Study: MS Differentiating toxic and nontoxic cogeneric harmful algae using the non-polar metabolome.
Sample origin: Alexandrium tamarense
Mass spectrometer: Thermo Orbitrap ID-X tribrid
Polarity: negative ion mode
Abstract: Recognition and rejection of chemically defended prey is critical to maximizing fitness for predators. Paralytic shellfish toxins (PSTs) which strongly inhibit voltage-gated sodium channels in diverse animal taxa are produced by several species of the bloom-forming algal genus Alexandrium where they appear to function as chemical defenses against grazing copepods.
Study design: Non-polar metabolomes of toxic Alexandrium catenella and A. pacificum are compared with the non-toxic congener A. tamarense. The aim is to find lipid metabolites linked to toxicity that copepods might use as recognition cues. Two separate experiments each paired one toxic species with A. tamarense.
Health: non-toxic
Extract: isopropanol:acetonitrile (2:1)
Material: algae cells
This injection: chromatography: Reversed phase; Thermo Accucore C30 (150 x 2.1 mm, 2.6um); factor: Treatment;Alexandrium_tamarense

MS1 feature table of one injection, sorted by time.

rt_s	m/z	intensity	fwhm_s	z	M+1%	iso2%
146	671.372	1.8e5	3	-	-	-
146	325.184	1.6e5	4	-	-	-
146	1297.623	1.4e5	3	1	103	-
146	279.233	1.3e5	4	-	-	-
146	850.505	1.3e5	8	-	-	-
146	473.328	1.2e5	3	-	-	-
146	753.458	1.2e5	6	-	-	-
146	870.559	1.1e5	5	-	-	-
146	981.177	1.1e5	2	-	-	-
146	869.506	1.0e5	5	-	-	-
146	768.445	1.0e5	6	-	-	-
146	826.496	9.7e4	3	-	-	-
146	1018.648	9.6e4	6	-	-	-
146	1851.098	9.1e4	4	-	-	-
146	495.406	8.4e4	9	-	-	-
146	283.001	8.1e4	27	-	-	-
146	962.566	4.9e5	2	1	22	-
146	685.435	4.6e5	4	1	35	-
146	863.436	3.6e5	7	1	65	27
146	834.514	3.4e5	3	1	56	40
146	590.369	2.7e5	3	-	-	-
146	542.363	2.6e5	3	-	-	-
146	899.585	2.5e5	4	1	49	-
146	692.552	2.2e5	3	-	-	-
146	867.559	1.8e5	7	1	52	-
146	1018.547	1.6e5	3	-	-	-
146	826.532	1.5e5	4	-	-	-
146	156.066	1.4e5	8	-	-	-
146	967.567	1.4e5	8	-	-	-
146	862.569	1.3e5	5	-	-	-
146	1008.606	1.3e5	4	-	-	-
146	697.407	1.3e5	3	-	-	-
146	325.275	1.1e5	4	-	-	-
146	863.470	1.0e5	4	-	-	-
146	703.443	9.9e4	6	-	-	-
146	471.333	9.8e4	8	-	-	-
146	250.995	9.8e4	14	-	-	-
146	974.520	9.7e4	2	-	-	-
146	954.534	9.2e4	4	-	-	-
146	405.301	9.2e4	4	-	-	-
146	455.192	8.2e4	6	-	-	-
146	911.550	8.2e4	3	-	-	-
147	883.591	2.0e5	4	1	68	-
147	618.364	1.4e5	3	-	-	-
147	883.554	1.4e5	4	1	44	-
147	381.280	1.3e5	3	-	-	-
147	845.416	1.1e5	3	-	-	-
147	383.014	9.1e4	8	-	-	-
147	435.279	8.7e4	4	-	-	-
147	194.989	8.4e4	9	-	-	-
147	403.267	4.0e5	4	-	-	-
147	438.267	3.6e5	2	1	18	-
147	665.406	2.7e5	6	1	42	-
147	710.425	2.6e5	3	-	-	-
147	842.564	1.9e5	4	-	-	-
147	976.556	1.9e5	3	-	-	-
147	475.358	1.7e5	3	-	-	-
147	355.019	1.7e5	25	-	-	-
147	947.502	1.4e5	4	1	71	-
147	428.270	1.3e5	7	-	-	-
147	402.271	1.3e5	3	-	-	-
147	483.009	1.2e5	2	-	-	-
147	755.404	1.1e5	6	-	-	-
147	958.520	1.0e5	3	-	-	-
147	756.479	1.0e5	3	-	-	-
147	665.355	1.0e5	4	-	-	-
147	213.015	9.8e4	15	-	-	-
147	419.032	9.6e4	14	-	-	-
147	569.022	8.6e4	7	-	-	-
148	695.453	4.0e5	3	1	41	-
148	825.443	2.9e5	3	-	-	-
148	487.020	1.2e5	4	-	-	-
148	241.011	1.2e5	8	-	-	-
148	623.142	1.1e5	4	-	-	-
148	795.378	8.2e4	5	-	-	-
148	970.627	3.9e5	4	1	74	-
148	903.526	3.4e5	3	1	41	-
148	929.359	3.0e5	4	1	57	22
148	910.569	2.6e5	3	1	53	-
148	441.203	1.3e5	4	-	-	-
148	323.013	1.1e5	10	-	-	-
148	709.407	1.1e5	5	-	-	-
148	1027.554	9.7e4	4	-	-	-
148	300.992	8.3e4	12	-	-	-
148	268.986	8.0e4	12	-	-	-
149	841.580	3.8e5	6	1	46	-
149	755.470	2.3e5	4	-	-	-
149	405.268	2.1e5	4	-	-	-
149	485.349	1.5e5	4	-	-	-
149	259.002	1.5e5	9	-	-	-
149	929.542	1.4e5	4	2	116	-
149	373.010	1.4e5	9	-	-	-
149	1265.983	1.2e5	7	-	-	-
149	437.023	1.1e5	12	-	-	-
149	273.017	1.1e5	12	-	-	-
149	226.995	9.4e4	67	-	-	-
149	797.394	9.2e4	7	-	-	-
149	1135.570	8.6e4	3	-	-	-
150	683.416	5.1e5	6	1	44	-
150	842.422	5.0e5	4	1	37	-
150	952.545	2.4e5	5	2	115	-
150	930.574	2.2e5	5	1	74	-
150	345.104	1.6e5	10	-	-	-
150	872.575	1.5e5	5	-	-	-
150	358.994	9.1e4	15	-	-	-
150	387.026	8.8e4	8	-	-	-
150	447.027	8.6e4	10	-	-	-
150	242.987	8.0e4	12	-	-	-
150	845.471	4.6e5	4	-	-	-
150	595.421	2.9e5	4	1	36	-
150	659.391	2.9e5	6	1	43	-
150	830.543	2.2e5	4	1	61	-
150	548.361	1.6e5	4	1	35	-
150	913.601	1.4e5	5	1	51	-
150	1299.638	1.2e5	4	1	68	-
150	1860.092	9.8e4	7	1	125	72
151	657.375	3.2e5	4	1	35	-
151	781.420	2.1e5	3	1	50	-
151	742.444	1.9e5	3	1	53	-
151	311.259	1.3e5	6	-	-	-
151	631.396	1.2e5	3	-	-	-
151	341.004	1.1e5	11	-	-	-
151	674.448	8.8e4	2	-	-	-
151	833.423	8.1e4	3	-	-	-
151	962.637	3.5e5	3	1	55	26
151	744.454	2.3e5	4	1	43	-
151	653.380	1.8e5	3	-	-	-
151	481.427	1.7e5	4	-	-	-
151	912.561	1.3e5	6	-	-	-
151	513.381	9.8e4	3	-	-	-
152	327.290	4.8e5	3	1	18	-
152	488.266	2.5e5	4	1	32	-
152	517.310	2.5e5	3	-	-	-
152	527.339	2.4e5	4	1	37	-
152	667.422	2.1e5	7	-	-	-
152	819.491	1.5e5	7	1	54	-
152	423.007	1.1e5	12	-	-	-
152	815.508	9.1e4	4	-	-	-
152	951.553	4.4e5	3	1	47	88
152	829.475	3.6e5	7	-	-	-
152	772.501	3.4e5	3	1	51	-
152	1137.586	3.4e5	4	1	62	35
152	772.455	2.4e5	4	1	54	-
152	898.606	1.8e5	3	1	75	-
152	877.588	1.5e5	7	-	-	-
152	961.583	1.4e5	4	1	73	-
152	1019.590	1.2e5	7	1	96	-
152	641.315	1.1e5	3	-	-	-
152	469.030	9.6e4	12	-	-	-
153	839.564	4.3e5	5	1	55	-
153	917.542	4.2e5	3	1	73	25
153	1029.569	3.5e5	4	1	51	31
153	299.099	2.7e5	12	-	-	-
153	874.569	1.4e5	4	-	-	-
153	537.018	1.1e5	7	-	-	-
153	763.392	1.1e5	3	-	-	-
153	776.383	9.9e4	3	-	-	-
153	816.511	8.3e4	3	-	-	-
153	499.365	3.6e5	4	1	25	-
153	655.443	1.7e5	3	-	-	-
153	903.657	1.3e5	4	1	61	-
154	961.518	3.7e5	4	1	51	-
154	327.254	9.3e4	3	-	-	-
154	231.932	8.6e4	11	-	-	-
155	684.451	4.1e5	4	1	50	-
155	685.432	3.3e5	4	1	59	-
155	727.418	3.0e5	6	1	44	-
155	508.365	2.3e5	7	1	36	-
155	669.437	1.6e5	4	-	-	-
155	685.407	1.5e5	6	-	-	-
155	1623.925	1.5e5	3	1	104	-
155	613.385	1.4e5	4	1	52	-
155	792.548	1.1e5	3	-	-	-
155	801.501	1.1e5	3	-	-	-
155	999.514	1.0e5	4	-	-	-
155	968.571	9.4e4	4	-	-	-
155	681.458	9.3e4	11	-	-	-
155	843.489	9.2e4	14	-	-	-
155	982.586	9.0e4	4	-	-	-
155	1856.030	4.2e5	3	1	95	50
155	927.512	3.9e5	3	1	65	-
155	655.421	3.4e5	3	-	-	-
155	1685.941	2.4e5	3	1	97	60
155	1665.958	2.0e5	5	-	-	-
155	681.413	2.0e5	3	1	43	-
155	990.507	1.8e5	3	1	74	-
155	641.381	1.7e5	8	1	33	-
155	709.432	1.5e5	6	1	65	37
155	701.427	9.6e4	4	-	-	-
155	1711.956	8.8e4	3	1	144	-
155	753.459	8.3e4	6	-	-	-
155	382.995	8.3e4	4	-	-	-
156	977.600	4.1e5	3	1	56	21
156	876.585	2.0e5	8	-	-	-
156	1091.578	1.8e5	2	-	-	-
156	873.578	1.0e5	6	-	-	-
156	1045.588	9.9e4	3	-	-	-
156	881.509	9.8e4	4	-	-	-
156	903.515	9.8e4	3	-	-	-
156	423.384	3.0e5	3	1	27	-
